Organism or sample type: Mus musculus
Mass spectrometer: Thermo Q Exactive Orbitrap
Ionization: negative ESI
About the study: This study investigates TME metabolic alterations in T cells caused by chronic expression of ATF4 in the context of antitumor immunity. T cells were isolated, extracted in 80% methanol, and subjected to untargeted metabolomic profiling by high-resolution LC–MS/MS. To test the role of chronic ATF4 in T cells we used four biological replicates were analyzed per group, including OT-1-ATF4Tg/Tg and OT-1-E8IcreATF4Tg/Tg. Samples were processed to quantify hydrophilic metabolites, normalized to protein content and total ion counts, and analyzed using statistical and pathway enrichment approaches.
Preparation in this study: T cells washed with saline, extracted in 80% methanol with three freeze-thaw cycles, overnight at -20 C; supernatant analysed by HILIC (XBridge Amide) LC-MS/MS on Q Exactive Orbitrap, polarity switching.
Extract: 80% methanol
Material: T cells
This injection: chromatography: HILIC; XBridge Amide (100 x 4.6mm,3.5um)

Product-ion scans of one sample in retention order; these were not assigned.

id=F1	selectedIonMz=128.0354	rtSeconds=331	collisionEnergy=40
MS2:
mass:128.0354; h:100.0
mass:95.8760; h:3.4
mass:69.0337; h:3.3
mass:53.9769; h:3.6
mass:50.0497; h:2.8
$$$$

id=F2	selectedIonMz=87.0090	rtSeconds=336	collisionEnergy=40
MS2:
mass:87.0089; h:100.0
mass:50.0340; h:10.5
$$$$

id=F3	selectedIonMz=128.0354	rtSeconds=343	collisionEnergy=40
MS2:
mass:128.0354; h:100.0
mass:118.8036; h:3.4
mass:118.6546; h:3.5
mass:96.8528; h:2.6
mass:73.6478; h:2.8
mass:60.2259; h:2.8
$$$$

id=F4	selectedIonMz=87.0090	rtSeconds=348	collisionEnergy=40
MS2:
mass:87.0090; h:100.0
mass:57.5025; h:7.9
mass:51.8761; h:9.5
$$$$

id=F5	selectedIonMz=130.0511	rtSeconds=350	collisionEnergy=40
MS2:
mass:110.8584; h:100.0
mass:85.0661; h:98.4
mass:70.9563; h:99.3
$$$$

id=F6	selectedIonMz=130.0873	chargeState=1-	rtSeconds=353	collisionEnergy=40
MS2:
mass:130.0874; h:100.0
mass:105.4671; h:2.9
$$$$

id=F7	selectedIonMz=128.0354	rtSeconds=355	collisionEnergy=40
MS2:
mass:128.0355; h:100.0
mass:118.6211; h:2.8
mass:112.1617; h:3.0
mass:103.0366; h:2.8
mass:88.2021; h:2.8
mass:65.2744; h:2.4
mass:65.1990; h:2.5
mass:61.7897; h:2.6
mass:54.4401; h:2.7
$$$$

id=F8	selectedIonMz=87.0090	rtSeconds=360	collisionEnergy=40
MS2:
mass:87.0091; h:100.0
mass:64.2268; h:8.9
mass:59.0136; h:10.9
$$$$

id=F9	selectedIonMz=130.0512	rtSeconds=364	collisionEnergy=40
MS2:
mass:117.8713; h:96.1
mass:115.9838; h:100.0
mass:85.0655; h:93.8
$$$$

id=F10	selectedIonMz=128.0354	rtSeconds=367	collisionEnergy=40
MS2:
mass:128.0354; h:100.0
mass:111.0447; h:4.8
mass:106.9701; h:2.7
mass:85.0661; h:3.8
$$$$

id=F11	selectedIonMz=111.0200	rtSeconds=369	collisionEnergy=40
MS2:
mass:111.0200; h:100.0
mass:70.8948; h:2.1
$$$$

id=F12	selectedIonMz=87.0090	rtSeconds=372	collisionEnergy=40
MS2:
mass:87.0089; h:100.0
mass:79.0042; h:9.7
mass:78.0918; h:9.2
mass:61.9950; h:8.9
mass:54.9609; h:7.5
$$$$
